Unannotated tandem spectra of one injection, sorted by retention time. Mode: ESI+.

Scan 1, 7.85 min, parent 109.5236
72.9388	22
78.0005	94
86.0083	68
87.0059	1000
96.0112	138

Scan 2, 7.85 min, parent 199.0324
55.9360	63
74.0982	200
78.9988	82
97.0095	221
100.0775	58
106.9938	421
125.0045	1000
128.9527	96
130.0098	59
135.9471	35
146.9634	86
148.0205	109
153.9578	39
158.0051	442
158.9636	40
176.0159	374
176.9742	35
199.0316	25

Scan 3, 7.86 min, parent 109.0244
67.0560	53
70.9436	25
71.9420	20
74.9994	49
77.0028	70
78.0005	55
86.0082	1000
87.0059	484
95.0135	133
96.0112	70
98.0154	94
109.0244	40

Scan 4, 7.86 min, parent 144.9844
62.9307	280
71.0509	75
81.0352	21
99.0459	293
103.9575	49
121.9681	1000
127.0412	78
144.9842	155

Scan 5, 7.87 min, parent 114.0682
68.0512	78
69.0715	17
70.0669	9
72.0461	15
72.0826	11
72.9389	215
81.9976	7
83.0872	10
86.0618	17
86.0731	115
87.0459	7
90.0023	10
90.9495	84
91.0026	50
100.0077	25
104.0835	17
108.9602	18
114.0681	1000

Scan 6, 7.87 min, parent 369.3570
67.0560	90
69.0717	75
81.0716	176
83.0873	76
93.0717	88
95.0874	196
105.0719	75
107.0875	75
109.1031	175
119.0873	71
121.1030	70
123.1185	59
133.1031	82
135.1187	133
147.1189	183
161.1349	166
175.1508	65
369.3565	1000

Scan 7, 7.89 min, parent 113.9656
53.0399	26
56.0504	27
68.0512	329
69.0716	49
72.0462	65
72.9389	1000
81.9976	30
86.0619	61
86.0731	426
86.0982	49
90.0025	29
90.9495	395
91.0030	167
100.0076	56
104.0837	95
108.9602	52
113.9656	190

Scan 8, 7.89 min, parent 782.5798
60.0824	89
71.0747	43
86.0983	416
98.9860	30
104.1088	23
125.0018	265
146.9839	39
184.0760	1000
782.5790	743

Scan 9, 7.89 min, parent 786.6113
60.0824	89
71.0747	38
86.0982	379
98.9859	30
104.1087	26
125.0017	259
184.0760	1000
185.0793	20
786.6090	585

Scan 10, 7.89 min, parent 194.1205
58.0668	175
70.9435	21
82.9350	30
107.0509	72
109.9607	16
111.9702	88
125.9656	24
129.9809	52
135.0460	611
138.0678	16
141.9723	59
143.9763	17
149.0618	22
152.9971	17
155.9768	21
170.9748	67
176.0727	18
194.1203	1000

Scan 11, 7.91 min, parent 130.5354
56.0510	42
60.9882	42
67.9365	55
70.0670	34
71.9309	36
78.9987	127
84.0462	431
84.0826	593
85.0087	299
93.0386	32
94.0139	56
97.0095	1000
102.0569	31
107.9524	29
108.0246	177
120.0255	345
125.0046	31
125.9629	72

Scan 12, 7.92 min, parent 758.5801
60.0824	81
71.0747	37
86.0982	372
98.9860	26
104.1088	27
125.0017	238
184.0759	1000
758.5789	624

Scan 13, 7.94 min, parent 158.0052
55.9360	33
78.9988	94
97.0095	375
106.9938	230
112.0775	22
112.1139	49
120.0255	51
125.0045	1000
130.0099	51
148.0206	133

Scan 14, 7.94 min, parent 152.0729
70.9435	31
79.0005	94
87.0059	72
88.0061	1000
97.0114	780
99.0154	43
100.0160	128
106.0167	59
110.0620	619
111.0222	739
111.9702	31
113.9657	31
115.9660	205
116.9740	47
120.0270	40
133.9765	129
138.9821	70
152.0728	723

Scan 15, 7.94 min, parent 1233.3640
56.0511	178
70.0669	795
72.0825	330
74.0618	122
84.0462	445
84.0826	1000
86.0983	322
91.0561	198
101.0728	135
102.0568	94
103.0561	100
120.0827	757
129.1042	604
130.0518	110
136.0777	415
141.1042	114
147.0784	90
223.1110	77

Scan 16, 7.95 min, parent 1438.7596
56.0511	165
70.0669	777
72.0825	240
74.0618	98
84.0462	369
84.0826	1000
86.0983	264
91.0561	129
101.0728	109
102.0568	80
103.0561	63
120.0827	549
129.1042	604
130.0518	88
136.0777	339
141.1041	109
169.0996	82
223.1107	74

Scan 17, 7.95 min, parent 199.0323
55.9360	80
74.0981	200
78.9987	102
88.9703	36
97.0094	227
100.0774	55
106.9938	404
125.0044	1000
128.9526	123
130.0098	56
135.9470	38
146.9634	103
148.0205	106
153.9580	39
158.0050	478
158.9636	58
176.0159	417
176.9739	40

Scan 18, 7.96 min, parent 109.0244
67.0560	30
74.9993	39
77.0027	88
78.0004	40
86.0082	1000
87.0058	499
95.0135	163
96.0113	61
98.0153	90
109.0244	43

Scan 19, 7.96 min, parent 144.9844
62.9307	276
71.0509	81
81.0352	37
85.0303	23
93.0384	22
99.0460	323
103.9573	41
121.9681	1000
122.0210	22
127.0411	80
144.9841	156

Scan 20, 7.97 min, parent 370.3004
55.0558	20
60.0825	115
67.0560	21
69.0715	25
81.0718	31
85.0302	1000
95.0875	24
109.1031	25
121.1032	20
144.1040	27
311.2262	24
370.3002	903

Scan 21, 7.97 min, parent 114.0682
58.0304	7
58.0666	7
68.0512	68
69.0717	9
70.0668	8
72.0462	13
72.0824	7
72.9389	235
81.9973	8
86.0618	15
86.0732	105
90.9496	93
91.0028	40
96.0469	8
100.0076	21
104.0837	22
108.9603	17
114.0681	1000

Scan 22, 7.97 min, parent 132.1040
69.0717	39
86.0983	1000
88.0061	105
89.0039	47
97.0114	103
98.0091	36
115.9662	20
132.1037	30

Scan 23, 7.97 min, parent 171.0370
55.0558	126
72.0462	690
72.9390	85
78.9988	136
83.0873	167
84.0461	42
89.0728	733
89.9419	74
97.0095	830
107.9524	58
120.0255	464
125.9630	69
128.9527	44
130.0099	399
130.9686	105
148.0206	1000
148.9791	307
171.0368	96

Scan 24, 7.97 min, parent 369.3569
67.0560	104
69.0717	98
81.0717	211
83.0872	86
85.0302	178
93.0718	96
95.0874	231
105.0718	118
107.0875	90
109.1031	191
119.0875	108
121.1032	80
123.1188	76
133.1032	76
135.1187	153
147.1188	248
161.1347	161
369.3564	1000

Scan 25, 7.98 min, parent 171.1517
55.0558	116
72.0461	606
72.9388	83
78.9988	142
83.0872	162
84.0461	47
89.0728	651
89.9417	98
97.0095	807
107.9524	91
120.0256	441
125.9630	122
130.0098	330
130.9684	161
146.9634	46
148.0206	935
148.9791	499
171.1516	1000

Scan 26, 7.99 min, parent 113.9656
68.0512	236
69.0715	36
72.0460	65
72.0826	35
72.9389	1000
85.9775	27
86.0617	70
86.0731	442
86.0978	28
90.9495	375
91.0027	189
96.0463	45
96.0823	41
100.0080	34
104.0838	84
108.9600	92
113.9656	189

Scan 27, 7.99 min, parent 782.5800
60.0824	81
71.0746	40
86.0982	407
98.9861	32
104.1090	27
125.0017	243
146.9840	32
184.0759	1000
782.5789	716

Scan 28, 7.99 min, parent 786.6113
60.0824	84
71.0747	41
86.0982	366
98.9860	27
104.1087	23
125.0018	243
184.0760	1000
786.6090	598

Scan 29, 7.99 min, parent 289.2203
79.0561	29
81.0714	39
83.0508	25
93.0715	18
95.0871	21
97.0667	715
109.0667	509
121.1032	19
123.0823	50
133.1034	20
147.1188	19
159.1183	17
175.1507	22
224.9301	42
253.1986	64
265.9325	21
271.2101	40
289.2200	1000

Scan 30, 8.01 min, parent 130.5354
56.0512	52
60.9882	34
67.9366	64
71.9310	38
78.9988	94
84.0462	420
84.0826	636
85.0086	241
85.0667	43
85.0861	44
86.0620	41
88.0061	44
94.0141	48
97.0095	1000
108.0247	137
112.0774	46
120.0256	334
125.9628	61

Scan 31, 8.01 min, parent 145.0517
57.0350	22
62.9307	260
71.0509	70
81.0353	22
93.0385	25
99.0459	271
103.9571	37
121.9681	1000
122.0212	21
127.0410	82
145.0518	36

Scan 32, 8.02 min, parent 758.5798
60.0825	97
71.0747	40
86.0983	401
98.9861	32
104.1089	23
125.0018	256
184.0760	1000
758.5795	614

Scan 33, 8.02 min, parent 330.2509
55.0559	135
61.0124	218
67.0560	130
69.0717	245
81.0717	222
83.0873	143
91.0562	68
93.0717	67
95.0875	216
97.1029	88
107.0872	62
109.1031	125
119.0876	80
123.1188	53
133.1031	77
217.1979	54
313.2239	1000
330.2497	316

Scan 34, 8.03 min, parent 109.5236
72.9388	23
78.0005	83
86.0082	56
87.0059	1000
96.0112	132

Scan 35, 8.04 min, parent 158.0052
55.9360	38
78.9988	125
97.0095	423
106.9938	256
112.0775	26
112.1141	40
120.0255	58
125.0045	1000
130.0100	55
146.9638	21
148.0206	143
158.0052	24

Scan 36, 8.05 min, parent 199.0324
55.9360	62
74.0982	192
78.9988	93
97.0095	224
100.0774	56
106.9939	389
125.0045	1000
125.9630	28
128.9527	128
130.0099	70
135.9473	50
146.9635	112
148.0206	102
153.9581	38
158.0051	468
158.9635	59
176.0159	353
176.9746	36

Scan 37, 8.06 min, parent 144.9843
62.9307	266
71.0508	83
85.0301	25
93.0383	22
99.0459	272
103.9572	48
121.9681	1000
127.0410	71
144.9842	174

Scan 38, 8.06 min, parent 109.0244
67.0559	34
74.9995	39
77.0028	79
78.0005	29
81.0717	21
86.0082	1000
87.0058	365
95.0135	113
96.0112	60
98.0153	96
109.0243	33

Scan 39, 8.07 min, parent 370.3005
57.0351	22
60.0825	108
85.0302	1000
121.1031	20
144.1039	27
370.3003	767

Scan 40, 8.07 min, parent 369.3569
67.0559	98
69.0716	93
81.0717	199
83.0874	74
85.0302	425
93.0717	92
95.0874	187
100.0776	67
105.0717	85
107.0873	95
109.1031	175
121.1031	81
123.1185	69
133.1030	70
135.1187	134
147.1189	209
161.1347	164
369.3563	1000

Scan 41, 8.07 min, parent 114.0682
58.0668	10
68.0512	83
69.0715	14
70.0668	9
72.0461	20
72.9389	292
86.0617	18
86.0730	113
90.9495	94
91.0029	45
96.0827	12
97.0300	9
100.0079	21
104.0835	22
108.9604	20
114.0681	1000

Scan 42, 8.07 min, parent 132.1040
69.0714	49
86.0618	31
86.0983	1000
88.0061	119
89.0038	58
97.0114	116
98.0092	91
111.0223	26
115.9658	32
132.1037	38

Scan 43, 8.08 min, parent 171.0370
55.0559	119
72.0461	583
72.9388	71
78.9988	134
83.0874	182
84.0460	57
89.0728	660
89.9417	70
97.0095	803
107.9526	51
120.0255	464
125.9630	63
130.0099	387
130.9685	86
147.9651	50
148.0206	1000
148.9791	287
171.0369	111

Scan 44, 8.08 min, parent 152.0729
79.0005	99
87.0058	73
88.0061	1000
89.0039	30
97.0114	851
99.0155	56
100.0161	124
106.0168	51
109.0214	37
110.0620	550
111.0221	773
111.9705	33
115.9660	232
116.9742	49
120.0276	58
133.9766	144
138.9819	78
152.0728	680

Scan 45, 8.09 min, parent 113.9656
55.0556	32
68.0512	202
69.0716	45
72.0461	59
72.9389	1000
82.9673	29
86.0618	85
86.0731	353
90.9495	305
91.0026	181
100.0077	94
104.0838	34
108.9602	61
113.9656	203

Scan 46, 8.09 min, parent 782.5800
60.0825	85
71.0747	42
86.0982	406
98.9859	30
104.1088	25
125.0018	249
146.9836	34
184.0760	1000
782.5788	784

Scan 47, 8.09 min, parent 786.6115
60.0824	84
71.0746	38
86.0982	365
98.9860	27
104.1088	29
125.0017	225
184.0759	1000
786.6090	575

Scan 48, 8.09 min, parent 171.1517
55.0559	117
72.0461	561
72.9389	85
78.9988	151
83.0873	167
84.0462	57
89.0727	650
89.9416	103
97.0095	854
107.9522	102
120.0255	397
125.9630	126
130.0098	386
130.9683	153
146.9634	53
148.0205	985
148.9791	516
171.1516	1000

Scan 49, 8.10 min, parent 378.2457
55.0559	53
67.0560	63
69.0715	32
70.0669	24
79.0560	62
81.0717	67
82.0669	245
91.0560	35
93.0718	66
95.0873	42
96.0825	50
107.0875	25
109.1033	25
245.2299	33
260.2409	23
262.2565	1000
360.2348	74
378.2455	188

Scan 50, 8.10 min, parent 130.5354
56.0510	56
67.9367	66
71.9311	41
72.9388	43
78.9988	88
84.0462	495
84.0826	652
85.0087	265
85.0665	35
88.0060	34
94.0140	38
97.0095	1000
108.0247	205
112.0775	38
120.0256	338
125.9629	59
126.9736	39
128.9528	35

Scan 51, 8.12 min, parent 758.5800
60.0825	79
71.0747	37
86.0983	364
98.9860	28
125.0018	234
184.0760	1000
758.5797	598

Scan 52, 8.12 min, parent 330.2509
55.0559	151
61.0124	137
67.0560	217
69.0716	218
81.0717	424
83.0874	135
93.0717	71
95.0874	351
97.1031	139
109.1031	162
123.1187	99
133.1031	80
137.1346	80
193.1979	308
217.1982	118
235.2091	80
313.2238	1000
330.2502	351

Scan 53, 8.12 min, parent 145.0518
62.9307	290
71.0508	71
99.0460	256
103.9575	45
121.9681	1000
127.0408	74
145.0518	38

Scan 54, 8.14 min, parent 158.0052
55.9360	41
78.9988	95
97.0095	435
106.9938	245
112.0775	24
112.1140	46
120.0253	51
125.0045	1000
130.0099	62
130.0672	21
146.9640	21
148.0205	153
158.0050	23

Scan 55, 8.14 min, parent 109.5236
72.9389	21
78.0005	95
86.0083	69
87.0059	1000
96.0112	134

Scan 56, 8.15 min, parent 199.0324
55.9360	51
74.0982	198
78.9988	87
97.0095	218
100.0775	63
106.9938	394
125.0045	1000
128.9527	100
130.0099	42
135.9473	30
146.9635	98
148.0206	100
153.9581	23
158.0052	460
158.9636	61
176.0159	394
176.9743	36
199.0322	24

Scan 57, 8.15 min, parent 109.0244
67.0559	22
70.9437	21
74.9993	39
77.0028	97
78.0007	23
86.0082	1000
87.0059	348
95.0135	147
96.0111	49
98.0154	105
109.0243	31

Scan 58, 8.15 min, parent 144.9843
62.9307	262
71.0509	79
81.0353	27
99.0460	302
103.9575	56
121.9682	1000
127.0410	80
144.9842	167

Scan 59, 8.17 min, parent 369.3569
55.0559	68
67.0559	90
69.0716	92
81.0717	216
83.0874	111
93.0717	100
95.0874	230
105.0718	101
107.0874	90
109.1031	211
119.0874	82
121.1031	72
133.1031	85
135.1188	134
147.1189	227
161.1349	177
175.1510	69
369.3565	1000

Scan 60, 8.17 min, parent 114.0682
56.8930	9
58.0668	8
68.0512	75
70.0670	8
72.0464	15
72.0822	10
72.9389	308
83.0875	11
86.0617	17
86.0731	100
86.0983	13
90.9495	99
91.0028	48
100.0077	23
102.0123	12
104.0835	20
108.9600	14
114.0681	1000

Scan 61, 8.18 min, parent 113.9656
68.0512	261
69.0716	74
72.0463	67
72.9389	1000
83.0873	29
86.0617	49
86.0731	365
90.9496	285
91.0026	151
96.0459	28
96.0829	40
97.0658	34
100.0079	76
104.0838	69
108.9602	51
113.9656	145

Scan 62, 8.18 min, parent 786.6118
60.0824	84
71.0747	38
86.0983	376
98.9861	35
104.1088	23
125.0018	223
184.0760	1000
786.6093	515

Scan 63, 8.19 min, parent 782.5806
60.0824	81
71.0747	44
86.0983	430
98.9860	34
104.1088	25
125.0018	262
146.9837	33
184.0760	1000
782.5789	672

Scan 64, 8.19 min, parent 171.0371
55.0559	120
72.0462	597
72.9389	96
78.9989	107
83.0873	158
84.0462	37
89.0728	696
89.9416	55
97.0095	765
107.9522	58
120.0256	407
125.9629	76
130.0099	338
130.0518	41
130.9682	74
148.0206	1000
148.9791	299
171.0369	95

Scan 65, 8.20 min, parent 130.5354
56.0511	48
67.9365	64
71.9309	30
72.0824	31
78.9986	129
84.0462	457
84.0826	580
85.0086	274
85.0859	38
86.0618	56
88.0062	36
94.0140	42
97.0095	1000
108.0246	149
112.0775	29
120.0256	348
125.9631	55
126.9741	34

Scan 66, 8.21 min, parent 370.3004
55.0558	24
57.0714	23
60.0825	94
67.0559	30
69.0715	37
81.0715	47
85.0302	1000
93.0718	27
95.0875	48
107.0872	24
109.1033	41
121.1031	29
135.1187	37
144.1040	22
147.1187	42
148.1223	31
162.1379	24
370.3002	751

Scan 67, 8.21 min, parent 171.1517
55.0559	93
71.9310	45
72.0461	543
72.9388	72
78.9988	157
83.0874	152
89.0728	636
89.9417	82
97.0094	747
107.9523	112
120.0255	422
125.9629	125
130.0098	361
130.9683	159
146.9630	46
148.0205	880
148.9791	512
171.1516	1000

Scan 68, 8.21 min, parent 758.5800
60.0825	86
71.0747	35
86.0983	391
98.9860	32
104.1089	24
125.0018	245
184.0760	1000
758.5793	633

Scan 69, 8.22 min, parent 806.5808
60.0825	87
71.0747	51
86.0982	436
98.9860	42
104.1088	26
125.0018	240
146.9840	25
184.0759	1000
806.5792	659

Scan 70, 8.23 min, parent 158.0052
55.9360	45
78.9988	127
97.0095	406
106.9938	254
112.0773	26
112.1139	47
120.0255	53
125.0045	1000
128.9529	20
130.0099	60
146.9630	22
148.0206	142
158.0055	23

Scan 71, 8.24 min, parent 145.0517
62.9307	259
71.0509	78
93.0386	21
99.0459	221
103.9573	55
121.9681	1000
127.0408	62
145.0518	24

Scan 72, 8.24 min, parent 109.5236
78.0005	87
86.0082	61
87.0059	1000
96.0112	141

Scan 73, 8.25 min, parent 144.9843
62.9307	231
71.0509	60
81.0352	21
99.0459	215
103.9575	49
121.9681	1000
127.0410	69
144.9841	143

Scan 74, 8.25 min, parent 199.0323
55.9360	58
74.0982	214
78.9987	92
97.0095	209
100.0776	76
106.9938	402
125.0045	1000
128.9529	100
130.0098	60
135.9471	43
146.9634	87
148.0206	100
153.9584	27
158.0051	478
158.9636	50
176.0159	380
176.9740	30
199.0325	26

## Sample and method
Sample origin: Homo sapiens
Study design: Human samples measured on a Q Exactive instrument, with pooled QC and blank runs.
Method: Q Exactive
Dataset: data grenoble-08-06-2020-blabla
Tags: chu
